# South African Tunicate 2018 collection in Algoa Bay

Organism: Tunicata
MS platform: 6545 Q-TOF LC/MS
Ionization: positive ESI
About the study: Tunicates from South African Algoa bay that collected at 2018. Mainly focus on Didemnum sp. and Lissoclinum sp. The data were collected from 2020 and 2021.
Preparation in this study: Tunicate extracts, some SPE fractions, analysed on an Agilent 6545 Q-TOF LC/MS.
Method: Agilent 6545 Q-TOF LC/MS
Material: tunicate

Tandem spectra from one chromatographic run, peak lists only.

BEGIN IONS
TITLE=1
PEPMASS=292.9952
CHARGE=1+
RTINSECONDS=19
136.9668 5
154.9778 73
172.9884 67
214.9811 100
232.9918 81
256.0076 3
END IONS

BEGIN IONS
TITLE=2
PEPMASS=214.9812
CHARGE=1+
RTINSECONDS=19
101.0031 2
136.9669 4
139.9542 5
154.9778 96
157.9649 4
172.9884 100
196.0040 2
214.9810 18
END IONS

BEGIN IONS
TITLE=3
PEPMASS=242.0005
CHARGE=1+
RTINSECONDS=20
84.9599 6
162.9740 2
163.9872 2
166.9734 6
180.9845 5
181.9970 100
184.9838 4
199.9899 9
200.0073 44
205.0131 2
242.0006 13
END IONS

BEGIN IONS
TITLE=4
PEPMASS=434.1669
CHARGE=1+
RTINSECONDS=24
137.0457 45
146.0599 7
148.0755 100
166.0861 43
END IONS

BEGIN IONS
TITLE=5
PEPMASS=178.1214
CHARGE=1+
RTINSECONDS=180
88.0216 3
91.0542 12
119.0491 42
120.8372 1
124.1021 1
178.1225 100
END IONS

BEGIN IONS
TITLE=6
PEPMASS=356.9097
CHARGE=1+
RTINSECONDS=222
90.9765 100
158.9635 5
220.9343 73
288.9212 31
END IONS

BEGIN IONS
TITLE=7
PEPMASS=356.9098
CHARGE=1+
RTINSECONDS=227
90.9766 100
158.9638 5
220.9344 93
288.9216 34
END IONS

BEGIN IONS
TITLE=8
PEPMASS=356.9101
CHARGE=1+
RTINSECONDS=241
90.9766 100
158.9640 4
220.9344 88
288.9218 33
END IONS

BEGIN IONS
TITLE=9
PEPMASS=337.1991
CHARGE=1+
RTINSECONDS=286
86.0964 2
93.0949 1
179.0677 3
184.0739 3
194.8638 1
198.9547 1
215.1040 2
221.1829 2
225.0731 30
337.1986 100
END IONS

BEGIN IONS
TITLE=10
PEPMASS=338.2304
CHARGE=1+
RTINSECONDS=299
76.9766 2
97.9783 2
116.0706 17
138.0529 2
140.0683 5
181.9940 2
196.0585 2
222.9232 2
232.9289 4
250.9404 2
303.2308 4
310.1967 2
320.3148 3
338.2300 100
END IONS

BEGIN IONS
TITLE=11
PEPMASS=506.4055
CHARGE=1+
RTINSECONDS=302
86.0964 3
104.1069 100
132.1018 17
506.4046 88
END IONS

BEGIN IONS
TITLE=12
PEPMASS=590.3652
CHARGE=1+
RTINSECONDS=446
216.1387 8
234.1491 9
244.1317 6
262.1438 6
280.1544 15
294.0437 3
358.1996 6
418.2188 6
418.8228 3
470.3235 9
530.3421 20
557.6146 4
586.6982 4
590.3653 100
END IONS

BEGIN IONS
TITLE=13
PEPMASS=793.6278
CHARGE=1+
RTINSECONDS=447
81.0186 69
94.0263 24
150.0889 11
164.1044 10
178.1206 9
192.1361 10
206.1518 13
221.1750 53
236.1625 19
248.1618 7
250.1777 100
266.1725 36
362.3028 13
406.2927 11
END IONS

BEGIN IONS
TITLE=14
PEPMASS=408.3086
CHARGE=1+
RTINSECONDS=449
81.0186 89
94.0263 37
108.0419 10
136.0733 9
150.0889 15
164.1046 14
178.1202 17
192.1357 13
206.1515 15
221.1750 29
236.1622 8
248.1616 8
250.1777 100
266.1725 28
END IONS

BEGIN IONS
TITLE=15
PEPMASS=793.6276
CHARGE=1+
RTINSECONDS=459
81.0186 75
94.0263 28
136.0733 9
150.0888 11
164.1048 12
178.1202 13
192.1354 10
206.1511 14
221.1750 66
236.1616 22
248.1617 9
250.1777 100
266.1724 25
362.3034 13
END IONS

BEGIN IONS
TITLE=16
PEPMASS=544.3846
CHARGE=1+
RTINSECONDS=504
133.0645 9
151.0756 2
161.0596 24
163.0755 3
179.0704 22
183.0653 8
189.0543 12
197.0810 5
207.0651 28
225.0757 100
263.1272 7
281.1381 17
337.2004 3
355.2127 8
END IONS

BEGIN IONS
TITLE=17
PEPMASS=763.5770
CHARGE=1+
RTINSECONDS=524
86.0965 27
95.0854 3
100.0890 2
120.9664 5
146.9817 26
184.0735 6
207.9981 8
231.2280 2
407.2899 2
524.4708 2
580.5059 100
704.4971 49
731.4680 3
763.5721 29
END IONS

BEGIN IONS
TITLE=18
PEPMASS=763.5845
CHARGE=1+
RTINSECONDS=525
81.0698 3
85.1012 4
86.0965 29
120.9656 5
144.9627 2
146.9816 19
184.0731 9
207.9986 11
580.5059 100
704.4984 45
731.4636 4
END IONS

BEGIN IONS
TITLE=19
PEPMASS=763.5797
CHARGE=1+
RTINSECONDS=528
85.1011 4
86.0964 33
109.1000 4
146.9818 23
184.0732 22
207.9973 8
400.8390 3
437.2771 3
524.4766 4
530.5923 4
580.5059 100
704.4977 61
731.4658 5
763.5726 24
END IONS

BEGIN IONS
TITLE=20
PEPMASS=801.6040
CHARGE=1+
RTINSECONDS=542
86.0965 40
146.9814 13
158.8968 3
184.0734 10
188.9858 2
217.0171 3
245.9522 3
293.2452 4
318.3928 3
399.1058 3
618.5392 100
742.5328 75
801.6065 41
END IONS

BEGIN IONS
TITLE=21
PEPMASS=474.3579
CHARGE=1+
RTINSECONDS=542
169.0497 3
183.0654 4
201.0761 1
215.0917 2
249.0677 6
250.0710 5
305.1300 7
306.1339 10
361.1933 11
362.1960 25
362.2322 8
417.2564 2
418.2585 10
474.3559 100
END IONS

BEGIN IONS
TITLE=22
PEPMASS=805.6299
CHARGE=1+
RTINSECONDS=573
86.0965 13
98.0965 5
125.0000 6
184.0732 100
196.0732 14
END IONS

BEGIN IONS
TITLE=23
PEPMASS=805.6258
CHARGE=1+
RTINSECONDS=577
86.0965 11
98.0964 5
124.9996 5
146.9816 2
184.0731 100
196.0732 18
197.0772 3
END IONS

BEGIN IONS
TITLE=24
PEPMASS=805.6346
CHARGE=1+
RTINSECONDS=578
86.0965 11
98.0964 4
124.9997 6
184.0732 100
196.0730 16
197.0765 2
END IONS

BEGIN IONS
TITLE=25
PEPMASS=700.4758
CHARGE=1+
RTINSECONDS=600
161.1096 3
168.9100 3
173.0602 3
228.1386 6
246.1487 7
256.1331 10
274.1440 5
302.1382 4
320.1496 18
416.2060 4
528.3293 10
640.4564 17
641.4582 5
700.4745 100
END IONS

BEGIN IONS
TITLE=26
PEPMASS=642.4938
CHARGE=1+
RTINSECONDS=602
135.0804 7
153.0540 12
161.0597 8
163.0752 33
181.0494 70
181.0846 9
191.0703 8
207.0646 19
209.0805 33
225.0758 5
235.0596 22
253.0705 100
271.0807 14
355.0696 7
END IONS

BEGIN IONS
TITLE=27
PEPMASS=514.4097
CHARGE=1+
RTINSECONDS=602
85.0467 3
109.0647 48
127.9573 3
137.0595 5
153.0540 6
181.0493 100
199.0600 23
255.1227 11
END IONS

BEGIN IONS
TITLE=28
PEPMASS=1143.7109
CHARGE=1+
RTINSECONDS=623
84.0486 5
163.1115 12
219.1743 100
905.1062 8
1143.7064 75
END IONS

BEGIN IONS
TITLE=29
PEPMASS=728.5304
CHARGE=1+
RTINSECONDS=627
91.0543 18
189.0912 19
198.1279 31
205.0859 13
207.1015 35
217.0855 11
233.0812 18
235.0966 87
237.0761 17
261.0756 14
279.0862 100
297.0966 86
353.1599 53
409.2228 13
END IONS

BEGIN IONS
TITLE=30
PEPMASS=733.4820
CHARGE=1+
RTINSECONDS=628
184.0732 27
189.0908 5
205.0867 5
207.1022 9
217.0852 4
233.0813 7
235.0965 10
237.0756 5
279.0861 13
297.0967 12
561.3400 11
621.3623 6
673.4633 12
733.4852 100
END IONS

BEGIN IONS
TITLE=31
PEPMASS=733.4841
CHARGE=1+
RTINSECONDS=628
184.0730 20
185.0768 5
187.0746 4
189.0905 6
207.1004 10
233.0804 5
235.0954 9
261.0752 4
279.0858 11
297.0973 14
561.3398 9
621.3574 7
673.4653 20
733.4853 100
END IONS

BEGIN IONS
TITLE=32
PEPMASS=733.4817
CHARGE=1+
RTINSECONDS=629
184.0731 19
189.0907 4
205.0855 5
207.1010 9
217.0858 4
233.0806 8
235.0961 6
261.0755 4
279.0858 12
297.0948 9
449.2141 4
561.3414 10
673.4625 15
733.4850 100
END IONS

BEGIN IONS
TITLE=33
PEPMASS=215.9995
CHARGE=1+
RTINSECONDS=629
87.9770 100
134.0707 2
136.1708 2
141.1731 2
173.9886 67
174.1023 3
END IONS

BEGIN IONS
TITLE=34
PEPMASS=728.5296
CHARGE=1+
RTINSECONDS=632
189.0912 13
191.0704 9
207.1009 19
215.0705 11
217.0862 11
233.0807 39
235.0961 17
251.0910 14
255.0866 9
261.0750 33
279.0862 76
297.0965 100
353.1590 46
409.2221 9
END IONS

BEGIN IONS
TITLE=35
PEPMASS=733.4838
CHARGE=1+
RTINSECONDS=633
184.0733 15
187.0751 8
205.0861 10
207.1006 5
233.0815 16
235.0963 5
237.0749 5
251.0911 18
261.0749 15
279.0862 34
297.0966 26
561.3463 6
673.4641 10
733.4847 100
END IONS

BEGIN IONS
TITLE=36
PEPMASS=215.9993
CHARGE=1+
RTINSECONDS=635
87.9770 100
119.1352 3
131.1437 2
173.9885 69
END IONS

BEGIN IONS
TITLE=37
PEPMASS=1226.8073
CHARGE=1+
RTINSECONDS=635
163.0388 26
163.1117 5
188.0825 2
203.1061 20
217.1595 2
219.1016 57
219.1741 17
259.1693 100
338.1726 2
END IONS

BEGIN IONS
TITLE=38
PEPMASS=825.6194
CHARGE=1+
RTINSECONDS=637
101.0710 6
233.1542 4
242.1539 13
243.1372 6
244.1705 4
260.1653 13
261.1489 4
270.1494 21
288.1598 22
298.1430 5
306.1695 24
316.1541 18
334.1651 72
352.1755 100
END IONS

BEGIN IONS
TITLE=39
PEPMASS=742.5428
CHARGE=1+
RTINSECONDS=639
133.1012 4
159.0806 4
161.0599 2
161.0961 5
177.0910 4
187.0757 7
189.0907 9
205.0859 40
207.1018 4
223.0967 10
233.0810 17
251.0914 100
269.1020 49
381.2281 6
END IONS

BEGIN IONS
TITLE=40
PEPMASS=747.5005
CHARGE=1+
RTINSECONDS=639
161.0958 3
177.0917 3
187.0752 5
189.0907 5
205.0859 31
223.0971 7
233.0808 10
251.0912 48
269.1013 14
463.2306 4
575.3536 9
635.3723 3
687.4778 11
747.5010 100
END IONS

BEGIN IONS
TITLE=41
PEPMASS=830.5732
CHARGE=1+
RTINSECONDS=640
105.8534 4
242.1542 6
243.1374 4
260.1646 7
270.1483 12
288.1588 10
316.1544 7
334.1652 9
357.9547 4
486.2855 9
598.4119 6
658.4293 10
770.5494 12
830.5726 100
END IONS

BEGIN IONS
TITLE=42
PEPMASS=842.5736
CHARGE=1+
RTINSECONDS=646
89.0266 5
254.1541 15
256.1712 5
272.1668 11
282.1491 12
300.1593 13
310.1425 6
318.1699 6
346.1640 13
364.1740 9
569.3167 6
782.5546 14
842.5733 100
END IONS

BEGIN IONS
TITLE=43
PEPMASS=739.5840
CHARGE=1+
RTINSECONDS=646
101.0710 12
174.1274 3
216.1385 12
217.1215 3
218.1544 6
234.1491 10
244.1335 17
262.1436 19
272.1284 5
280.1530 11
290.1396 10
308.1492 100
326.1591 11
575.4291 4
END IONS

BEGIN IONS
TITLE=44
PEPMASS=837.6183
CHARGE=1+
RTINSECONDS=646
254.1539 24
255.1366 5
256.1699 6
272.1642 16
273.1490 9
282.1490 22
291.1591 6
300.1593 37
310.1451 5
318.1692 33
328.1566 14
346.1650 100
364.1754 99
476.2993 6
END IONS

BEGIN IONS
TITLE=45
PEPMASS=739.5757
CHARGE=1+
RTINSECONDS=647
101.0709 49
216.1381 8
217.1227 5
218.1535 6
234.1494 12
235.1331 4
244.1334 8
262.1432 19
272.1277 8
280.1531 11
290.1390 12
308.1491 100
391.2825 4
575.4263 16
END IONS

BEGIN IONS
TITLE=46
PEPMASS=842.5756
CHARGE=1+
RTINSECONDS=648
227.1437 5
254.1530 8
272.1616 4
282.1488 9
300.1592 14
318.1698 11
328.1529 6
346.1644 15
364.1759 6
498.2826 7
610.4096 6
670.4323 5
782.5519 10
842.5754 100
END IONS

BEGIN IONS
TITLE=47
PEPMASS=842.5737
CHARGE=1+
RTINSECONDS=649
110.1160 5
110.9531 6
196.9338 6
254.1532 13
282.1482 17
300.1599 15
318.1681 6
346.1636 19
364.1753 6
444.3366 6
465.7814 5
782.5474 9
809.6566 6
842.5760 100
END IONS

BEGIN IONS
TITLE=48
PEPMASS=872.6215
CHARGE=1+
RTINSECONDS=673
156.8407 6
324.1158 11
362.1571 10
380.1711 10
730.8083 7
780.1716 8
812.5930 21
872.6201 100
END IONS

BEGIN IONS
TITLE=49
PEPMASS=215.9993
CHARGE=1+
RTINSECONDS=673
87.9770 100
146.0497 2
173.9885 66
174.1016 2
END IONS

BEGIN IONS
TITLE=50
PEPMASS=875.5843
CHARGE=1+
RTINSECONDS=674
213.0907 12
215.1064 8
231.1020 17
241.0847 13
259.0966 26
261.1127 7
277.1074 24
287.0907 20
305.1020 28
323.1125 45
643.4172 7
703.4399 9
815.5652 17
875.5826 100
END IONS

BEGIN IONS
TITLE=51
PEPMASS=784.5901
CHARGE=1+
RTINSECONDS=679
161.0963 11
187.0755 6
189.0909 25
205.0860 9
207.1012 45
217.0855 13
233.0807 21
235.0962 91
251.0912 9
261.0757 6
279.0861 100
297.0967 97
353.1590 50
447.3480 5
END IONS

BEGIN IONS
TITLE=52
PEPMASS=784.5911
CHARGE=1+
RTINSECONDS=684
143.0853 4
161.0960 6
187.0757 6
189.0907 16
205.0859 6
207.1015 27
217.0863 13
233.0805 18
235.0963 20
251.0910 7
261.0752 12
279.0858 51
297.0964 100
353.1591 30
END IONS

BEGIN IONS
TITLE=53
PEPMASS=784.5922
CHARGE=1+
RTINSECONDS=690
161.0968 5
187.0753 11
189.0913 7
205.0854 12
207.1012 9
215.0701 7
233.0809 32
235.0959 7
251.0912 26
261.0754 30
279.0863 82
297.0969 100
353.1592 16
409.2219 8
END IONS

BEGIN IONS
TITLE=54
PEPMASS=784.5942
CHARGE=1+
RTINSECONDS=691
187.0753 8
189.0912 6
205.0854 16
207.1011 13
215.0696 11
233.0808 27
235.0959 5
251.0918 20
261.0756 18
279.0862 100
279.1153 6
297.0967 91
353.1588 21
465.2851 4
END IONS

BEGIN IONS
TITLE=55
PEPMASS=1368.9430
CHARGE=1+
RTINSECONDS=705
91.9075 3
145.9805 2
202.0205 2
305.8553 2
327.0774 3
327.7863 3
383.1409 16
439.2030 46
495.2649 100
551.3275 57
607.3907 58
663.4532 91
1287.7157 3
END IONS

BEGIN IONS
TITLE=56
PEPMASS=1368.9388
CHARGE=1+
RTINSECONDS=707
80.9499 4
115.0771 4
117.9427 4
210.8531 4
277.2062 5
383.1411 19
439.2025 55
495.1975 7
495.2662 100
551.3283 62
607.3915 54
663.4540 74
END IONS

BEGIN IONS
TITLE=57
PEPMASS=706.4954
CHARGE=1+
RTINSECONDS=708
327.0780 9
383.1406 22
439.2034 49
495.2656 100
551.3282 50
607.3908 50
663.4537 32
END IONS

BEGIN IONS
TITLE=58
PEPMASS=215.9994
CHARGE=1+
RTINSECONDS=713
87.9770 100
173.9885 72
END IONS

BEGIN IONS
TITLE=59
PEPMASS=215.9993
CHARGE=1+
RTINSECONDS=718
87.9770 100
161.1076 2
163.2014 2
173.9885 61
END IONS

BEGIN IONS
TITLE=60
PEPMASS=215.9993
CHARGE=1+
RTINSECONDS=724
87.9770 100
159.9813 2
173.9885 62
175.0981 2
END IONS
